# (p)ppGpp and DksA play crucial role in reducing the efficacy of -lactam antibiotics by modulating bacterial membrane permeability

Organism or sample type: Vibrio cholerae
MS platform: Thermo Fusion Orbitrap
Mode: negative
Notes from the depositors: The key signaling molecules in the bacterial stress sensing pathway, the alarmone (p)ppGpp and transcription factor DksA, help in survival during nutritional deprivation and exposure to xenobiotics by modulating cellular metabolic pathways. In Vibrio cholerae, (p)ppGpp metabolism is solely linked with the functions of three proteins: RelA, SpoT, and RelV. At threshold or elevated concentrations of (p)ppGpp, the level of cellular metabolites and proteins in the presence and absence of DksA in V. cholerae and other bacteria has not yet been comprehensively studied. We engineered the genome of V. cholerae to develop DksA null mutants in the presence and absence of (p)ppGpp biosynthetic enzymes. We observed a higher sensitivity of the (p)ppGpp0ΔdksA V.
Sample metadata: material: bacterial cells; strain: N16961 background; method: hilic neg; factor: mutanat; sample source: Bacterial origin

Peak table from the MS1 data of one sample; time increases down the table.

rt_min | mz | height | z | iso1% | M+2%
9.88 | 157.087 | 3.3e4 | - | - | -
9.88 | 648.791 | 5.9e3 | - | - | -
9.88 | 622.749 | 5.5e3 | - | - | -
9.88 | 220.887 | 4.8e3 | - | - | -
9.91 | 161.945 | 5.7e3 | - | - | -
9.91 | 474.941 | 5.0e3 | - | - | -
9.94 | 450.839 | 1.5e4 | - | - | -
9.94 | 432.873 | 8.3e3 | - | - | -
9.94 | 382.886 | 5.1e3 | - | - | -
9.94 | 362.891 | 4.8e3 | - | - | -
9.97 | 89.024 | 5.7e4 | - | - | -
10.00 | 171.874 | 8.8e3 | - | - | -
10.00 | 282.252 | 8.1e3 | - | - | -
10.03 | 118.952 | 5.1e3 | - | - | -
10.03 | 396.858 | 5.1e3 | - | - | -
10.06 | 134.047 | 3.2e4 | - | - | -
10.06 | 191.108 | 6.5e3 | - | - | -
10.09 | 378.904 | 5.2e3 | - | - | -
10.09 | 274.854 | 4.9e3 | - | - | -
10.12 | 228.848 | 1.0e4 | - | - | -
10.15 | 215.033 | 5.9e3 | - | - | -
10.21 | 370.815 | 1.1e4 | - | - | -
10.27 | 514.818 | 6.0e3 | - | - | -
10.30 | 115.040 | 3.7e4 | - | - | -
10.33 | 134.047 | 3.2e4 | - | - | -
10.33 | 410.826 | 4.9e3 | - | - | -
10.36 | 157.087 | 3.3e4 | - | - | -
10.36 | 164.021 | 5.5e3 | - | - | -
10.39 | 320.747 | 5.2e3 | - | - | -
10.39 | 352.213 | 5.1e3 | - | - | -
10.42 | 82.030 | 5.4e3 | - | - | -
10.42 | 670.838 | 5.0e3 | - | - | -
10.45 | 114.056 | 6.3e3 | - | - | -
10.45 | 214.950 | 4.9e3 | - | - | -
10.48 | 183.103 | 5.5e3 | - | - | -
10.48 | 298.881 | 5.0e3 | - | - | -
10.48 | 510.860 | 5.0e3 | - | - | -
10.50 | 133.014 | 4.2e4 | - | - | -
10.53 | 127.001 | 4.7e4 | - | - | -
10.53 | 165.019 | 2.4e4 | - | - | -
10.53 | 173.082 | 4.8e3 | - | - | -
10.56 | 98.967 | 5.5e4 | - | - | -
10.56 | 157.087 | 3.2e4 | - | - | -
10.56 | 180.840 | 8.9e3 | - | - | -
10.56 | 490.774 | 6.7e3 | - | - | -
10.56 | 271.228 | 5.0e3 | - | - | -
10.59 | 624.746 | 5.9e3 | - | - | -
10.59 | 532.842 | 5.4e3 | - | - | -
10.59 | 147.030 | 5.1e3 | - | - | -
10.62 | 297.153 | 1.6e4 | - | - | -
10.62 | 388.838 | 5.2e3 | - | - | -
10.62 | 292.924 | 5.1e3 | - | - | -
10.62 | 566.769 | 4.9e3 | - | - | -
10.62 | 382.886 | 4.8e3 | - | - | -
10.65 | 151.061 | 9.9e3 | - | - | -
10.65 | 524.772 | 8.1e3 | - | - | -
10.65 | 630.820 | 5.5e3 | - | - | -
10.68 | 127.001 | 4.0e4 | - | - | -
10.68 | 136.923 | 6.4e3 | - | - | -
10.71 | 220.793 | 4.9e3 | - | - | -
10.74 | 171.103 | 3.5e4 | - | - | -
10.74 | 236.861 | 1.1e4 | - | - | -
10.74 | 540.746 | 7.7e3 | - | - | -
10.74 | 326.111 | 6.7e3 | - | - | -
10.74 | 134.944 | 6.1e3 | - | - | -
10.74 | 380.889 | 4.9e3 | - | - | -
10.77 | 134.047 | 3.1e4 | - | - | -
10.77 | 400.758 | 6.0e3 | - | - | -
10.77 | 530.793 | 5.6e3 | - | - | -
10.80 | 106.041 | 2.1e4 | - | - | -
10.80 | 187.010 | 5.5e3 | - | - | -
10.80 | 375.275 | 5.4e3 | - | - | -
10.83 | 279.233 | 6.2e3 | - | - | -
10.83 | 346.928 | 5.0e3 | - | - | -
10.86 | 129.056 | 3.8e4 | - | - | -
10.86 | 502.725 | 6.2e3 | - | - | -
10.86 | 136.941 | 5.6e3 | - | - | -
10.89 | 470.790 | 5.2e3 | - | - | -
10.92 | 134.047 | 3.2e4 | - | - | -
10.92 | 124.051 | 4.9e3 | - | - | -
10.95 | 157.123 | 2.9e4 | - | - | -
10.95 | 122.036 | 8.3e3 | - | - | -
10.98 | 368.893 | 1.5e4 | - | - | -
11.01 | 312.172 | 7.3e3 | - | - | -
11.01 | 410.769 | 4.8e3 | - | - | -
11.04 | 83.025 | 3.6e4 | - | - | -
11.07 | 135.031 | 7.7e3 | - | - | -
11.07 | 148.051 | 4.9e3 | - | - | -
11.07 | 384.784 | 4.9e3 | - | - | -
11.12 | 85.029 | 5.9e3 | - | - | -
11.21 | 612.795 | 4.8e3 | - | - | -
11.24 | 133.014 | 3.4e4 | - | - | -
11.24 | 94.030 | 4.8e3 | - | - | -
11.27 | 506.748 | 6.4e3 | - | - | -
11.30 | 101.024 | 5.7e4 | - | - | -
11.33 | 270.916 | 1.2e4 | - | - | -
11.33 | 378.865 | 6.6e3 | - | - | -
11.33 | 352.213 | 5.4e3 | - | - | -
11.36 | 352.997 | 6.9e3 | - | - | -
11.39 | 134.047 | 2.9e4 | - | - | -
11.39 | 490.915 | 8.0e3 | - | - | -
11.39 | 588.835 | 8.0e3 | - | - | -
11.39 | 108.020 | 5.1e3 | - | - | -
11.42 | 388.913 | 4.9e3 | - | - | -
11.48 | 127.001 | 4.1e4 | - | - | -
11.48 | 492.837 | 7.5e3 | - | - | -
11.48 | 211.134 | 5.8e3 | - | - | -
11.51 | 172.106 | 5.4e3 | - | - | -
11.54 | 450.896 | 5.0e3 | - | - | -
11.57 | 112.051 | 4.8e3 | - | - | -
11.60 | 135.031 | 5.9e3 | - | - | -
11.69 | 490.857 | 1.3e4 | - | - | -
11.69 | 123.902 | 1.1e4 | - | - | -
11.69 | 248.811 | 9.2e3 | - | - | -
11.69 | 400.758 | 5.6e3 | - | - | -
11.72 | 648.791 | 5.0e3 | - | - | -
11.72 | 452.818 | 4.9e3 | - | - | -
11.78 | 180.840 | 9.5e3 | - | - | -
11.81 | 320.747 | 5.0e3 | - | - | -
11.84 | 550.814 | 8.2e3 | - | - | -
11.84 | 108.021 | 5.5e3 | - | - | -
11.87 | 98.967 | 5.4e4 | - | - | -
11.87 | 322.744 | 6.4e3 | - | - | -
11.87 | 530.792 | 4.9e3 | - | - | -
11.90 | 115.040 | 4.2e4 | - | - | -
11.90 | 442.768 | 9.4e3 | - | - | -
11.90 | 163.040 | 6.3e3 | - | - | -
11.90 | 129.019 | 5.4e3 | - | - | -
11.90 | 141.056 | 4.8e3 | - | - | -
11.92 | 111.009 | 4.8e3 | - | - | -
11.92 | 242.985 | 4.8e3 | - | - | -
11.95 | 157.087 | 3.5e4 | - | - | -
11.95 | 134.036 | 6.3e3 | - | - | -
11.95 | 117.955 | 5.6e3 | - | - | -
11.95 | 526.834 | 5.3e3 | - | - | -
11.98 | 112.023 | 8.0e3 | - | - | -
11.98 | 588.751 | 5.1e3 | - | - | -
12.01 | 434.865 | 6.1e3 | - | - | -
12.07 | 378.904 | 5.2e3 | - | - | -
12.10 | 426.801 | 5.3e3 | - | - | -
12.13 | 125.900 | 5.4e3 | - | - | -
12.13 | 336.778 | 4.9e3 | - | - | -
12.19 | 120.057 | 5.1e3 | - | - | -
12.19 | 238.801 | 5.0e3 | - | - | -
12.22 | 134.047 | 3.5e4 | - | - | -
12.22 | 330.898 | 5.2e3 | - | - | -
12.25 | 159.992 | 5.9e3 | - | - | -
12.25 | 148.051 | 5.6e3 | - | - | -
12.31 | 115.040 | 4.1e4 | - | - | -
12.31 | 624.746 | 4.9e3 | - | - | -
12.31 | 490.774 | 4.8e3 | - | - | -
12.34 | 384.867 | 1.7e4 | - | - | -
12.34 | 173.118 | 7.0e3 | - | - | -
12.34 | 213.186 | 5.4e3 | - | - | -
12.34 | 309.171 | 5.0e3 | - | - | -
12.37 | 143.071 | 3.9e4 | 1 | 12 | -
12.40 | 98.967 | 4.8e4 | - | - | -
12.40 | 141.092 | 5.1e3 | - | - | -
12.43 | 116.972 | 5.6e4 | - | - | -
12.43 | 118.969 | 2.2e4 | - | - | -
12.43 | 662.767 | 5.9e3 | - | - | -
12.46 | 466.813 | 1.7e4 | - | - | -
12.52 | 135.031 | 5.5e3 | - | - | -
12.52 | 336.778 | 4.9e3 | - | - | -
12.54 | 382.886 | 5.1e3 | - | - | -
12.57 | 127.001 | 4.0e4 | - | - | -
12.57 | 129.056 | 4.0e4 | - | - | -
12.57 | 143.071 | 3.7e4 | - | - | -
12.57 | 514.818 | 5.0e3 | - | - | -
12.57 | 306.853 | 4.8e3 | - | - | -
12.57 | 223.020 | 4.8e3 | - | - | -
12.60 | 121.041 | 5.0e3 | - | - | -
12.63 | 152.046 | 5.4e3 | - | - | -
12.63 | 352.213 | 5.0e3 | - | - | -
12.63 | 135.031 | 4.9e3 | - | - | -
12.63 | 372.831 | 4.8e3 | - | - | -
12.66 | 492.855 | 5.6e3 | - | - | -
12.66 | 215.033 | 5.3e3 | - | - | -
12.66 | 172.106 | 5.0e3 | - | - | -
12.69 | 132.868 | 5.9e3 | - | - | -
12.75 | 90.936 | 6.1e3 | - | - | -
12.78 | 115.040 | 4.0e4 | - | - | -
12.78 | 134.047 | 3.3e4 | - | - | -
12.81 | 394.878 | 9.2e3 | - | - | -
12.81 | 522.779 | 5.1e3 | - | - | -
12.81 | 157.051 | 4.9e3 | - | - | -
12.81 | 194.956 | 4.8e3 | - | - | -
12.84 | 127.001 | 3.1e4 | - | - | -
12.87 | 116.972 | 5.5e4 | - | - | -
12.87 | 83.025 | 3.7e4 | - | - | -
12.90 | 115.040 | 4.1e4 | - | - | -
12.93 | 180.840 | 7.3e3 | - | - | -
12.93 | 119.025 | 6.8e3 | - | - | -
12.96 | 127.001 | 3.6e4 | - | - | -
13.02 | 294.903 | 4.8e4 | - | - | -
13.02 | 97.041 | 1.0e4 | - | - | -
13.02 | 448.847 | 7.8e3 | - | - | -
13.05 | 98.967 | 4.9e4 | - | - | -
13.05 | 107.025 | 7.5e3 | - | - | -
13.07 | 135.031 | 6.1e3 | - | - | -
